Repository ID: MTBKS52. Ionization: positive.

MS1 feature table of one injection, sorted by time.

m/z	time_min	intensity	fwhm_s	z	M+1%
557.485	16.90	1.6e1	4	-	-
568.579	16.90	3.8e1	6	-	-
554.568	16.90	3.8e1	6	-	-
617.588	16.90	3.0e1	6	-	-
674.660	16.90	2.9e1	3	-	-
589.538	16.90	2.6e1	3	-	-
628.596	16.90	2.6e1	7	-	-
575.538	16.90	2.4e1	4	-	-
672.643	16.90	2.4e1	5	-	-
525.535	16.90	1.8e1	6	-	-
519.477	16.90	1.8e1	5	-	-
544.487	16.90	1.5e1	5	-	-
105.957	16.90	1.3e1	11	-	-
630.606	16.91	4.0e1	7	-	-
618.588	16.91	3.9e1	6	-	-
273.179	16.91	3.6e1	5	-	-
603.565	16.91	2.5e1	11	-	-
670.652	16.91	2.0e1	4	-	-
217.106	16.91	1.7e1	5	-	-
683.621	16.91	1.7e1	5	-	-
517.454	16.91	1.1e1	5	-	-
624.647	16.92	4.3e1	14	-	-
609.613	16.92	3.7e1	10	-	-
718.725	16.92	2.4e1	3	-	-
561.535	16.92	2.0e1	4	-	-
102.094	16.92	2.0e1	12	-	-
560.523	16.92	1.9e1	3	-	-
124.090	16.92	1.4e1	4	-	-
171.159	16.92	1.3e1	5	-	-
157.088	16.92	1.0e1	3	-	-
642.600	16.93	3.6e1	4	-	-
548.523	16.93	3.3e1	11	-	-
111.025	16.93	2.2e1	11	-	-
508.489	16.93	2.1e1	8	-	-
586.552	16.93	1.9e1	6	-	-
552.566	16.94	3.8e1	11	-	-
631.599	16.94	3.4e1	5	-	-
534.509	16.94	2.6e1	4	-	-
549.523	16.94	2.3e1	5	-	-
687.664	16.94	1.8e1	6	-	-
570.467	16.94	1.8e1	4	-	-
265.971	16.94	1.7e1	6	-	-
579.569	16.95	3.5e1	5	-	-
581.578	16.95	3.0e1	8	-	-
561.519	16.95	2.0e1	4	-	-
740.722	16.95	1.3e1	4	-	-
696.640	16.95	1.2e1	7	-	-
590.568	16.95	4.1e1	4	-	-
660.642	16.95	3.7e1	3	-	-
602.565	16.95	3.6e1	3	-	-
694.731	16.95	2.2e1	4	-	-
575.524	16.95	2.1e1	5	-	-
664.678	16.96	3.3e1	7	-	-
563.526	16.96	2.4e1	4	-	-
528.543	16.97	1.3e1	4	-	-
209.163	16.98	2.1e1	3	-	-
542.579	16.98	1.5e1	8	-	-
700.685	16.98	1.2e1	3	-	-
175.154	16.99	3.3e1	4	-	-
338.627	16.99	2.6e1	3	-	-
543.464	16.99	1.3e1	3	-	-
555.578	16.99	1.2e1	4	-	-
193.167	17.00	3.6e1	3	-	-
384.337	17.00	1.4e1	3	-	-
361.337	17.00	8.1e0	3	-	-
211.179	17.01	2.9e1	3	-	-
589.556	17.01	2.5e1	4	-	-
698.671	17.01	1.9e1	4	-	-
732.728	17.01	1.6e1	4	-	-
539.544	17.01	2.8e1	2	-	-
670.629	17.03	2.2e1	6	-	-
149.026	17.03	1.6e1	4	-	-
663.681	17.04	2.3e1	5	-	-
558.521	17.04	2.3e1	6	-	-
561.504	17.05	1.9e1	4	-	-
678.690	17.06	4.2e1	6	-	-
700.681	17.06	3.1e1	4	-	-
645.625	17.06	2.7e1	8	-	-
419.329	17.06	2.6e1	4	-	-
587.545	17.06	2.4e1	4	-	-
687.671	17.06	2.0e1	4	-	-
496.500	17.06	1.8e1	5	-	-
479.437	17.06	8.1e0	4	-	-
538.541	17.06	4.3e1	4	-	-
548.521	17.06	3.2e1	5	-	-
534.518	17.06	3.2e1	4	-	-
563.543	17.06	3.0e1	6	-	-
628.577	17.06	2.6e1	9	-	-
716.700	17.06	2.3e1	6	-	-
734.745	17.06	1.9e1	5	-	-
638.657	17.07	4.1e1	4	-	-
526.539	17.07	3.4e1	3	-	-
617.582	17.07	3.1e1	8	-	-
600.548	17.07	3.1e1	3	-	-
535.506	17.07	2.8e1	3	-	-
129.997	17.07	1.7e1	4	-	-
105.956	17.07	1.2e1	3	-	-
527.555	17.07	1.1e1	4	-	-
147.939	17.07	6.9e0	5	-	-
536.525	17.08	4.3e1	37	-	-
602.571	17.08	4.2e1	9	-	-
588.553	17.08	3.8e1	13	-	-
672.642	17.08	3.7e1	6	-	-
546.496	17.08	3.1e1	5	-	-
641.595	17.08	2.6e1	8	-	-
543.462	17.08	1.3e1	3	-	-
666.666	17.09	4.0e1	6	-	-
629.590	17.09	3.1e1	4	-	-
520.494	17.09	2.4e1	6	-	-
731.696	17.09	1.4e1	4	-	-
579.574	17.10	4.2e1	9	-	-
633.623	17.10	3.5e1	4	-	-
631.586	17.10	2.9e1	5	-	-
587.527	17.10	2.6e1	5	-	-
525.538	17.10	2.0e1	8	-	-
158.974	17.10	1.9e1	4	-	-
229.157	17.10	1.7e1	11	-	-
470.487	17.10	1.1e1	4	-	-
419.319	17.11	2.8e1	4	-	-
265.968	17.11	2.5e1	6	-	-
573.522	17.11	2.2e1	9	-	-
438.401	17.11	1.5e1	5	-	-
581.592	17.12	4.0e1	6	-	-
182.196	17.12	4.0e1	12	-	-
642.601	17.12	3.8e1	7	-	-
512.531	17.12	3.0e1	8	-	-
654.603	17.12	2.8e1	3	-	-
747.531	17.12	2.8e1	5	-	-
643.599	17.12	2.6e1	3	-	-
695.523	17.12	2.3e1	5	-	-
487.384	17.12	2.2e1	3	-	-
770.711	17.12	1.4e1	4	-	-
149.033	17.12	1.3e1	6	-	-
725.690	17.12	1.1e1	3	-	-
136.027	17.12	1.0e1	3	-	-
659.636	17.12	3.4e1	11	-	-
613.537	17.12	2.7e1	7	-	-
547.504	17.12	2.5e1	5	-	-
601.563	17.12	2.4e1	7	-	-
521.493	17.12	2.1e1	9	-	-
685.661	17.12	1.9e1	5	-	-
711.682	17.12	1.3e1	6	-	-
658.627	17.13	4.2e1	5	-	-
549.525	17.13	3.3e1	7	-	-
103.962	17.13	3.0e1	17	-	-
686.211	17.13	1.6e1	8	-	-
710.507	17.13	1.1e1	4	-	-
730.707	17.14	3.0e1	8	-	-
682.659	17.14	2.4e1	5	-	-
528.561	17.14	1.7e1	6	-	-
124.091	17.14	1.5e1	11	-	-
748.521	17.14	1.0e1	5	-	-
595.609	17.15	4.5e1	13	-	-
644.625	17.15	4.2e1	9	-	-
146.987	17.15	3.8e1	27	-	-
586.547	17.15	3.1e1	9	-	-
702.691	17.15	2.8e1	6	-	-
626.581	17.15	2.8e1	5	-	-
129.993	17.15	2.0e1	7	-	-
105.961	17.15	1.3e1	4	-	-
684.210	17.16	3.4e1	5	-	-
730.717	17.16	2.9e1	6	-	-
441.308	17.16	2.8e1	8	-	-
597.621	17.16	2.6e1	4	-	-
601.546	17.16	2.5e1	5	-	-
691.724	17.16	1.7e1	3	-	-
452.425	17.16	1.4e1	4	-	-
507.475	17.17	2.9e1	5	-	-
539.545	17.17	2.9e1	7	-	-
687.200	17.17	1.1e1	3	-	-
617.591	17.17	4.1e1	7	-	-
537.533	17.17	2.7e1	3	-	-
505.464	17.17	1.7e1	5	-	-
602.576	17.18	4.1e1	3	-	-
563.537	17.18	3.5e1	9	-	-
510.508	17.18	3.2e1	5	-	-
732.728	17.18	2.5e1	6	-	-
641.585	17.18	2.2e1	5	-	-
102.094	17.18	1.8e1	6	-	-
497.476	17.18	1.8e1	7	-	-
699.234	17.18	1.0e1	7	-	-
482.457	17.19	2.4e1	5	-	-
355.300	17.19	2.4e1	4	-	-
554.578	17.20	3.9e1	11	-	-
603.572	17.20	3.9e1	6	-	-
600.560	17.20	3.8e1	4	-	-
443.347	17.20	3.0e1	16	-	-
406.334	17.20	1.9e1	4	-	-
477.425	17.20	7.1e0	6	-	-
567.571	17.21	4.4e1	13	-	-
146.985	17.21	4.1e1	5	-	-
631.606	17.21	4.0e1	7	-	-
629.580	17.21	3.0e1	4	-	-
565.555	17.22	4.0e1	13	-	-
546.515	17.22	3.2e1	12	-	-
226.964	17.22	3.1e1	5	-	-
586.535	17.22	2.3e1	5	-	-
229.149	17.22	1.9e1	4	-	-
527.556	17.22	1.2e1	4	-	-
487.380	17.23	3.2e1	4	-	-
684.639	17.23	2.0e1	6	-	-
529.454	17.23	1.8e1	6	-	-
579.565	17.23	4.3e1	5	-	-
649.647	17.23	3.5e1	5	-	-
720.752	17.23	2.6e1	5	-	-
671.627	17.23	1.9e1	3	-	-
112.114	17.23	8.1e0	7	-	-
690.696	17.24	3.9e1	3	-	-
575.541	17.24	3.2e1	11	-	-
355.295	17.24	2.6e1	6	-	-
716.710	17.24	2.5e1	3	-	-
509.494	17.24	2.2e1	5	-	-
129.995	17.24	2.0e1	5	-	-
421.345	17.24	2.0e1	3	-	-
542.585	17.24	2.0e1	7	-	-
766.705	17.24	1.2e1	7	-	-
170.099	17.24	1.1e1	4	-	-
631.598	17.25	4.0e1	8	-	-
539.541	17.25	3.9e1	12	-	-
399.317	17.25	3.6e1	4	-	-
628.591	17.25	3.4e1	6	-	-
105.961	17.25	1.1e1	8	-	-
675.559	17.25	9.1e0	4	-	-
593.588	17.26	4.2e1	6	-	-
640.610	17.26	3.2e1	4	-	-
419.325	17.26	2.4e1	6	-	-
617.585	17.27	3.8e1	4	-	-
533.493	17.27	2.4e1	6	-	-
731.726	17.27	1.6e1	5	-	-
784.741	17.27	1.4e1	5	-	-
393.308	17.27	1.1e1	3	-	-
273.179	17.28	4.1e1	8	-	-
587.541	17.28	3.3e1	10	-	-
691.696	17.28	3.3e1	9	-	-
158.970	17.28	3.0e1	6	-	-
528.573	17.28	1.3e1	5	-	-
574.537	17.28	4.3e1	13	-	-
642.598	17.28	3.5e1	4	-	-
555.571	17.28	2.1e1	4	-	-
490.438	17.28	1.4e1	5	-	-
630.611	17.29	4.1e1	3	-	-
670.639	17.29	3.7e1	5	-	-
656.626	17.29	3.3e1	5	-	-
702.696	17.29	2.8e1	4	-	-
542.558	17.29	2.3e1	4	-	-
494.488	17.29	1.9e1	5	-	-
326.895	17.29	1.2e1	6	-	-
644.612	17.30	4.1e1	6	-	-
680.712	17.30	3.8e1	7	-	-
531.423	17.30	3.3e1	4	-	-
226.965	17.30	3.1e1	2	-	-
673.645	17.30	2.5e1	4	-	-
571.491	17.30	2.5e1	3	-	-
521.491	17.30	2.2e1	12	-	-
129.990	17.30	2.0e1	5	-	-
770.769	17.30	1.3e1	5	-	-
504.463	17.30	1.2e1	6	-	-
173.081	17.30	7.1e0	4	-	-
525.528	17.31	3.2e1	3	-	-
718.710	17.31	3.2e1	4	-	-
657.625	17.31	2.5e1	13	-	-
715.686	17.31	1.7e1	4	-	-
551.552	17.32	3.1e1	4	-	-
103.965	17.32	2.1e1	6	-	-
304.986	17.32	1.4e1	4	-	-
451.419	17.32	9.1e0	6	-	-
658.636	17.33	4.2e1	5	-	-
339.355	17.33	3.1e1	9	-	-
647.647	17.33	3.0e1	4	-	-
533.484	17.33	2.6e1	7	-	-
576.553	17.34	4.4e1	5	-	-
702.710	17.34	3.5e1	5	-	-
672.644	17.34	3.4e1	7	-	-
584.624	17.34	2.4e1	4	-	-
508.494	17.34	2.3e1	4	-	-
630.599	17.34	4.6e1	9	-	-
659.631	17.34	3.7e1	6	-	-
524.532	17.34	3.6e1	7	-	-
534.511	17.34	3.1e1	6	-	-
547.504	17.34	2.9e1	7	-	-
487.381	17.34	2.6e1	4	-	-
493.447	17.34	1.4e1	6	-	-
782.793	17.34	6.3e0	4	-	-
588.548	17.35	4.5e1	3	-	-
665.688	17.35	2.6e1	3	-	-
701.672	17.35	2.2e1	3	-	-
728.712	17.35	2.2e1	4	-	-
674.657	17.36	4.6e1	7	-	-
273.174	17.36	4.2e1	5	-	-
692.691	17.36	4.2e1	3	-	-
654.605	17.36	2.9e1	3	-	-
560.515	17.36	2.7e1	2	-	-
561.530	17.36	2.4e1	4	-	-
507.485	17.36	1.7e1	3	-	-
171.157	17.36	1.1e1	3	-	-
690.692	17.37	3.8e1	7	-	-
575.539	17.37	2.7e1	4	-	-
707.747	17.37	1.2e1	4	-	-
792.736	17.37	9.5e0	5	-	-
158.970	17.38	2.4e1	4	-	-
559.511	17.38	2.3e1	5	-	-
558.509	17.38	2.3e1	2	-	-
557.476	17.38	2.0e1	5	-	-
719.704	17.38	1.6e1	4	-	-
112.120	17.38	1.1e1	8	-	-
526.534	17.39	4.3e1	8	-	-
549.520	17.39	2.6e1	5	-	-
588.555	17.39	4.5e1	7	-	-
570.488	17.39	2.7e1	6	-	-
506.478	17.39	2.3e1	4	-	-
740.695	17.39	1.9e1	4	-	-
103.959	17.39	1.6e1	4	-	-
657.618	17.40	3.0e1	5	-	-
523.499	17.40	2.9e1	3	-	-
753.715	17.40	1.3e1	3	-	-
477.436	17.40	8.1e0	4	-	-
562.546	17.41	4.6e1	7	-	-
677.679	17.41	3.5e1	4	-	-
673.637	17.41	2.9e1	3	-	-
583.597	17.41	2.3e1	3	-	-
149.939	17.41	1.1e1	9	-	-
581.578	17.42	4.3e1	7	-	-
265.972	17.42	3.2e1	6	-	-
675.667	17.42	2.6e1	7	-	-
509.507	17.42	1.7e1	5	-	-
766.720	17.42	1.6e1	3	-	-
111.020	17.42	1.0e1	5	-	-
536.532	17.43	4.2e1	6	-	-
226.962	17.43	3.8e1	7	-	-
146.988	17.43	3.8e1	9	-	-
547.509	17.43	3.0e1	4	-	-
643.604	17.43	2.9e1	6	-	-
546.507	17.43	2.6e1	4	-	-
571.514	17.43	2.5e1	5	-	-
619.450	17.43	1.5e1	6	-	-
136.024	17.43	9.1e0	4	-	-
638.672	17.44	4.6e1	5	-	-
617.580	17.44	4.5e1	7	-	-
704.697	17.44	3.5e1	6	-	-
510.506	17.44	3.2e1	3	-	-
572.512	17.44	2.9e1	3	-	-
615.553	17.44	2.7e1	3	-	-
505.459	17.44	2.0e1	5	-	-
391.293	17.44	2.0e1	9	-	-
452.419	17.44	1.6e1	8	-	-
565.556	17.45	4.1e1	14	-	-
642.599	17.45	3.6e1	6	-	-
551.545	17.45	3.1e1	13	-	-
532.501	17.45	2.3e1	6	-	-
523.507	17.45	2.0e1	4	-	-
507.469	17.45	2.0e1	4	-	-
698.671	17.45	1.9e1	4	-	-
503.437	17.45	1.5e1	5	-	-
362.936	17.45	1.1e1	4	-	-
554.566	17.47	4.6e1	4	-	-
577.561	17.47	3.7e1	6	-	-
672.638	17.47	3.3e1	4	-	-
586.527	17.47	2.7e1	5	-	-
158.975	17.47	2.1e1	4	-	-
413.274	17.47	2.0e1	3	-	-
102.093	17.47	1.7e1	7	-	-
544.499	17.47	1.3e1	4	-	-
414.285	17.47	6.1e0	5	-	-
540.563	17.48	3.9e1	7	-	-
647.627	17.48	3.9e1	13	-	-
567.566	17.48	3.7e1	4	-	-
666.684	17.48	3.6e1	5	-	-
519.473	17.48	1.8e1	4	-	-
760.754	17.48	1.5e1	8	-	-
743.724	17.48	1.1e1	5	-	-
528.451	17.48	8.5e0	4	-	-
593.591	17.49	4.1e1	5	-	-
510.514	17.49	3.8e1	5	-	-
615.565	17.49	3.4e1	4	-	-
103.959	17.49	2.6e1	5	-	-
521.482	17.49	1.8e1	6	-	-
758.765	17.49	1.3e1	5	-	-
581.584	17.50	3.5e1	10	-	-
756.720	17.50	1.7e1	5	-	-
589.553	17.50	3.7e1	3	-	-
553.559	17.50	3.2e1	6	-	-
679.718	17.50	2.7e1	5	-	-
556.596	17.50	2.1e1	4	-	-
497.479	17.50	1.6e1	5	-	-
690.681	17.51	4.3e1	6	-	-
649.646	17.51	3.8e1	5	-	-
688.666	17.51	3.4e1	9	-	-
700.675	17.51	3.2e1	19	-	-
614.564	17.51	2.8e1	5	-	-
568.591	17.52	4.6e1	9	-	-
575.534	17.52	3.3e1	4	-	-
129.996	17.52	2.8e1	12	-	-
509.497	17.52	2.4e1	3	-	-
712.668	17.52	2.3e1	8	-	-
729.696	17.52	1.7e1	6	-	-
157.089	17.52	9.1e0	5	-	-
656.603	17.53	2.6e1	5	-	-
697.647	17.53	2.2e1	6	-	-
571.505	17.53	2.2e1	6	-	-
498.508	17.53	2.0e1	14	-	-
